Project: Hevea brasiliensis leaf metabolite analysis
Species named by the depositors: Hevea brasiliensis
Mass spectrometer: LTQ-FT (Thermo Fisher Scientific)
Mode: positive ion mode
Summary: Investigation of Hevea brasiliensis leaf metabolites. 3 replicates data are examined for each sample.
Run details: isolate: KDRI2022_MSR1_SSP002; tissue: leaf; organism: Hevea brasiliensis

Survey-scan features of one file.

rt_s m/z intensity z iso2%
2326 605.200 1.6e4 - -
2326 405.447 5.9e3 - -
2326 304.645 4.3e3 - -
2326 553.930 3.8e3 - -
2328 271.188 1.7e4 1 -
2330 208.039 3.7e3 - -
2332 811.907 6.4e3 - -
2332 1101.616 4.1e3 - -
2334 833.300 1.1e4 - -
2334 831.286 6.6e3 - -
2334 816.971 3.7e3 - -
2336 665.221 8.2e3 - -
2336 470.357 7.6e3 - -
2336 311.001 7.2e3 - -
2336 270.133 4.6e3 - -
2336 1119.697 4.5e3 - -
2338 381.036 1.1e4 - -
2338 810.439 6.5e3 2 -
2344 405.208 8.2e3 - -
2344 382.029 6.5e3 - -
2344 405.447 6.1e3 - -
2348 812.992 4.5e3 - -
2350 271.188 1.9e4 - -
2350 304.641 1.5e4 2 -
2350 304.634 1.0e4 - -
2350 311.001 7.3e3 - -
2350 812.421 6.9e3 - -
2350 266.233 5.7e3 - -
2350 208.039 4.6e3 - -
2352 405.459 6.5e3 - -
2352 1139.653 5.3e3 - -
2356 605.200 4.0e3 - -
2356 815.993 3.8e3 - -
2359 541.615 4.1e3 - -
2361 236.184 1.2e4 - -
2364 359.744 3.6e3 - -
2366 309.004 5.8e3 - -
2368 382.029 4.9e3 - -
2370 271.189 1.3e4 - -
2370 304.634 9.0e3 - -
2370 311.001 5.8e3 - -
2372 469.354 2.6e4 - -
2372 379.039 2.2e4 - -
2372 309.004 6.1e3 - -
2372 570.325 5.3e3 2 -
2374 553.262 1.1e4 - -
2376 811.904 8.9e3 - -
2376 541.281 8.0e3 - -
2378 491.336 4.9e3 - -
2380 540.593 4.3e3 - -
2384 304.641 1.2e4 - -
2386 208.039 3.8e3 - -
2390 814.989 9.5e3 - -
2390 405.459 6.9e3 - -
2390 405.447 5.4e3 - -
2390 415.198 4.0e3 - -
2392 304.634 9.2e3 - -
2392 405.196 6.7e3 - -
2392 309.004 6.2e3 - -
2392 311.988 4.3e3 - -
2394 379.039 2.3e4 - -
2394 470.357 7.6e3 - -
2396 818.984 4.8e3 - -
2398 405.196 5.8e3 - -
2398 405.459 4.9e3 - -
2404 378.045 3.7e3 - -
2406 304.634 8.9e3 2 -
2406 382.029 5.7e3 - -
2408 236.184 1.8e4 - -
2408 304.641 1.3e4 - -
2408 311.001 7.2e3 - -
2408 579.270 4.5e3 - -
2418 553.596 7.4e3 - -
2420 379.039 2.5e4 - -
2420 311.995 1.8e4 - -
2420 304.634 1.2e4 - -
2420 541.281 1.0e4 - -
2420 305.142 7.5e3 - -
2420 405.459 6.2e3 - -
2420 203.097 4.1e3 - -
2429 405.196 5.4e3 - -
2429 311.001 4.9e3 - -
2431 812.420 5.2e3 - -
2431 541.614 3.9e3 - -
2433 304.634 7.6e3 - -
2433 309.004 5.7e3 - -
2435 379.039 1.9e4 - -
2437 470.357 8.3e3 - -
2439 236.184 1.9e4 - -
2439 822.409 8.1e3 - -
2442 271.188 1.6e4 - -
2442 208.039 3.8e3 - -
2444 405.447 5.4e3 - -
2445 540.947 2.4e4 - -
2445 304.641 1.3e4 - -
2445 553.596 7.5e3 - -
2445 382.029 5.1e3 - -
2445 551.352 4.2e3 - -
2445 821.391 4.0e3 - -
2454 311.995 1.5e4 - -
2456 541.281 8.9e3 - -
2456 271.183 4.7e3 - -
2456 203.096 3.7e3 - -
2458 811.403 1.7e4 1 -
2458 304.641 1.4e4 2 -
2458 309.995 8.6e3 - -
2458 405.208 7.4e3 2 -
2458 405.459 6.9e3 - -
2458 405.196 6.3e3 2 -
2458 810.439 4.9e3 - -
2458 818.915 4.1e3 - -
2458 553.929 3.8e3 - -
2460 379.039 2.2e4 - -
2460 311.995 1.9e4 - -
2460 607.265 1.4e4 1 -
2460 561.840 1.2e4 2 -
2460 821.908 1.2e4 - -
2460 304.634 1.1e4 - -
2460 816.986 9.4e3 1 -
2460 470.357 9.3e3 - -
2460 612.209 6.5e3 - -
2460 405.447 5.3e3 - -
2477 553.596 7.1e3 - -
2477 405.208 5.2e3 - -
2479 377.042 2.6e4 1 -
2479 304.641 1.2e4 - -
2479 540.605 3.9e3 - -
2483 236.184 1.6e4 - -
2485 405.208 5.3e3 - -
2485 249.206 3.7e3 - -
2489 540.941 4.0e3 - -
2492 818.415 3.6e3 - -
2496 311.001 5.2e3 - -
2503 377.041 2.4e4 - -
2503 304.634 7.8e3 - -
2503 305.142 6.0e3 - -
2503 405.459 5.8e3 - -
2503 249.206 4.9e3 - -
2507 612.209 4.3e3 - -
2510 742.696 4.3e3 - -
2514 553.261 5.2e3 - -
2518 811.921 1.4e4 - -
2518 304.641 1.2e4 2 -
2518 304.634 8.1e3 - -
2518 470.357 7.2e3 - -
2518 405.208 6.9e3 - -
2518 405.459 5.8e3 - -
2518 405.196 5.7e3 - -
2518 311.988 4.0e3 - -
2518 612.290 4.0e3 - -
2520 379.039 1.7e4 - -
2520 381.036 8.1e3 - -
2520 593.276 7.8e3 1 -
2520 382.029 6.7e3 - -
2522 249.206 4.5e3 - -
2525 843.456 2.5e4 1 -
2525 1101.697 2.0e4 1 25
2525 715.331 1.9e4 1 -
2525 694.347 1.7e4 1 69
2525 358.161 1.1e4 - -
2525 1148.599 1.1e4 2 -
2525 338.692 1.1e4 - -
2525 329.682 1.0e4 - -
2525 694.430 1.0e4 - -
2525 829.316 9.7e3 - -
2525 1052.405 8.6e3 - -
2525 562.342 8.2e3 2 -
2525 358.156 8.2e3 - -
2525 347.209 6.5e3 - -
2525 583.415 6.4e3 - -
2525 231.469 6.0e3 - -
2525 677.323 6.0e3 - -
2525 767.305 5.8e3 - -
2525 715.319 5.7e3 - -
2525 231.461 4.9e3 - -
2525 349.687 4.6e3 - -
2525 233.121 3.9e3 - -
2525 378.045 3.8e3 - -
2527 1353.742 2.4e4 1 32
2527 659.335 2.3e4 - -
2527 338.679 2.2e4 2 -
2527 1034.533 2.2e4 2 -
2527 231.463 2.1e4 3 -
2527 659.353 2.0e4 1 -
2527 353.260 2.0e4 - -
2527 347.205 1.9e4 2 -
2527 233.115 1.9e4 - -
2527 696.316 1.7e4 2 -
2527 347.195 1.7e4 2 -
2527 231.471 1.5e4 3 -
2527 349.683 1.4e4 2 -
2527 497.295 1.2e4 - -
2527 338.682 1.2e4 2 -
2527 233.123 1.1e4 - -
2527 329.684 1.1e4 - -
2527 761.313 1.0e4 - -
2527 231.465 9.9e3 3 -
2527 225.788 8.6e3 - -
2527 761.288 8.3e3 - -
2527 225.795 8.2e3 - -
2527 687.863 8.2e3 - -
2527 309.004 8.0e3 - -
2527 339.189 7.7e3 - -
2527 515.304 7.2e3 - -
2527 843.438 6.5e3 1 -
2527 233.116 6.3e3 - -
2527 329.674 5.9e3 - -
2527 767.330 5.4e3 - -
2527 231.468 5.2e3 - -
2527 378.678 5.0e3 - -
2527 225.790 4.3e3 - -
2527 1101.616 3.8e3 - -
2529 835.332 7.0e3 - -
2529 843.408 4.3e3 1 -
2540 541.281 9.4e3 - -
2540 304.634 7.5e3 - -
2540 311.001 6.6e3 - -
2540 553.262 6.5e3 - -
2540 405.208 6.2e3 2 -
2542 540.613 2.5e4 - -
2542 379.039 1.8e4 - -
2542 432.238 1.3e4 1 -
2542 410.165 9.3e3 - -
2542 470.357 5.5e3 - -
2542 405.447 4.6e3 - -
2544 387.180 1.8e4 - -
2544 610.275 1.4e4 - -
2544 762.212 6.6e3 - -
2544 995.455 5.8e3 1 -
2544 491.300 4.0e3 - -
2545 404.207 2.4e4 1 -
2545 621.354 1.2e4 1 -
2545 811.311 8.0e3 - -
2545 304.636 6.8e3 - -
2545 404.196 5.0e3 - -
2545 387.170 4.3e3 - -
2547 311.995 1.6e4 - -
2547 304.641 1.1e4 - -
2547 599.386 9.6e3 1 -
2547 405.459 5.4e3 - -
2547 409.151 4.7e3 - -
2547 570.326 4.5e3 - -
2549 553.113 4.8e3 - -
2552 699.324 1.9e4 1 -
2552 694.389 1.6e4 1 -
2552 699.345 1.5e4 1 -
2554 694.370 2.0e4 1 -
2554 761.327 1.1e4 - -
2554 353.269 7.5e3 - -
2554 615.405 7.5e3 - -
2554 767.345 7.2e3 - -
2554 515.322 7.0e3 - -
2554 349.679 4.2e3 - -
2556 304.634 7.8e3 2 -
2556 670.402 6.5e3 - -
2556 272.191 3.9e3 - -
2566 309.004 5.8e3 - -
2568 266.233 1.0e4 - -
2568 249.202 9.5e3 - -
2568 249.204 8.8e3 - -
2572 271.183 2.5e4 1 -
2572 249.206 2.4e4 1 -
2572 271.186 1.8e4 1 -
2572 405.459 6.6e3 - -
2572 272.186 4.5e3 - -
2573 377.042 2.2e4 - -
2573 311.995 1.4e4 1 -
2584 379.039 1.8e4 - -
2584 470.357 7.0e3 - -
2584 311.991 4.4e3 - -
2584 553.596 3.8e3 - -
2586 376.029 2.6e4 - -
2586 811.921 1.2e4 - -
2586 541.281 1.0e4 - -
2586 405.208 6.1e3 - -
2586 305.137 4.4e3 - -
2589 304.641 1.1e4 - -
2591 843.439 4.4e3 - -
2594 309.004 5.9e3 - -
2603 469.353 1.2e4 - -
2610 696.385 2.6e4 1 -
2610 701.361 2.5e4 1 -
2610 696.405 1.9e4 1 -
2610 529.277 1.6e4 1 -
2610 311.995 1.5e4 - -
2610 469.354 1.5e4 - -
2610 769.360 1.2e4 1 -
2610 843.456 1.2e4 1 -
2610 381.036 7.9e3 - -
2610 489.285 6.3e3 - -
2610 405.208 6.2e3 - -
2610 405.458 4.5e3 - -
2610 517.337 4.5e3 - -
2612 661.380 1.9e4 1 -
2612 350.686 9.1e3 - -
2612 696.434 6.8e3 - -
2612 679.360 6.1e3 - -
2612 309.004 5.9e3 - -
2614 304.641 1.0e4 - -
2621 271.189 1.1e4 - -
2621 381.036 6.4e3 - -
2628 541.282 1.1e4 - -
2628 405.196 4.8e3 - -
2628 382.029 3.7e3 - -
2630 377.042 2.1e4 - -
2630 559.288 8.6e3 - -
2630 304.634 7.3e3 - -
2630 305.142 5.2e3 - -
2630 470.357 4.5e3 - -
2637 309.004 7.1e3 - -
2637 822.410 6.9e3 - -
2639 311.995 1.4e4 - -
2639 307.994 1.4e4 - -
2639 599.410 1.1e4 1 -
2639 701.372 9.8e3 - -
2639 304.641 9.6e3 - -
2639 696.417 9.3e3 - -
2639 779.435 4.7e3 - -
2641 236.184 1.2e4 - -
2650 405.459 5.2e3 - -
2650 236.181 4.3e3 - -
2653 304.634 6.0e3 - -
2655 271.188 9.6e3 1 -
2655 405.196 4.5e3 - -
2655 405.208 4.5e3 - -
2662 405.206 4.4e3 - -
2667 377.042 1.7e4 - -
2676 311.995 1.3e4 - -
2678 304.641 7.6e3 - -
2678 271.188 7.3e3 1 -
2678 405.208 5.1e3 2 -
2678 236.180 4.5e3 - -
2678 343.266 3.7e3 - -
2681 677.362 2.2e4 - -
2681 338.686 6.0e3 - -
2681 745.360 4.8e3 - -
2681 655.362 4.8e3 - -
2681 672.434 4.0e3 - -
2683 677.342 1.4e4 1 -
2683 672.387 1.4e4 1 -
2683 379.039 1.3e4 - -
2683 637.380 8.2e3 - -
2683 304.635 6.5e3 2 -
2683 475.327 4.5e3 - -
2685 377.042 2.0e4 - -
2685 469.354 9.7e3 - -
2685 271.188 7.5e3 1 -
2685 381.036 5.7e3 - -
2685 405.459 4.3e3 - -
2688 337.235 1.3e4 - -
2692 516.323 6.3e3 - -
2692 332.280 5.1e3 - -
2694 311.995 1.5e4 - -
2696 497.295 2.5e4 1 -
2696 353.260 2.2e4 1 -
2696 1046.636 1.9e4 1 -
2696 1046.592 1.9e4 1 -
2696 1067.573 1.9e4 2 -
2696 605.292 1.9e4 1 -
2696 266.175 1.5e4 2 -
2696 583.415 1.3e4 - -
2696 1119.606 1.2e4 1 -
2696 515.304 1.1e4 1 -
2696 266.172 9.9e3 - -
2696 526.312 9.7e3 - -
2696 335.258 9.2e3 - -
2696 534.295 8.9e3 - -
2696 268.652 8.2e3 - -
2696 269.154 7.4e3 - -
2696 892.350 6.5e3 - -
2696 309.004 5.5e3 - -
2696 599.274 4.7e3 - -
2696 812.421 4.4e3 - -
2696 1109.581 4.3e3 - -
2696 1118.641 3.8e3 - -
2696 561.800 3.7e3 - -
2698 533.344 2.3e4 - -
2698 353.266 1.6e4 - -
2698 266.676 1.3e4 - -
2698 538.300 1.3e4 - -
2698 266.177 1.1e4 2 -
2698 525.810 8.8e3 - -
2698 523.332 7.7e3 - -
2698 248.656 7.5e3 - -
2698 268.654 5.0e3 - -
2698 266.179 4.7e3 - -
2700 269.155 7.6e3 - -
2707 236.184 1.3e4 - -
2709 311.995 1.3e4 - -
2709 307.994 1.3e4 - -
2709 379.039 1.2e4 - -
2709 561.840 1.1e4 2 -
2709 271.188 8.5e3 - -
2709 304.634 7.1e3 2 -
2709 541.281 6.5e3 - -
2711 304.641 8.3e3 2 -
2711 405.459 4.4e3 - -
2711 405.447 3.9e3 - -
2716 236.184 1.3e4 - -
2720 353.269 7.7e3 - -
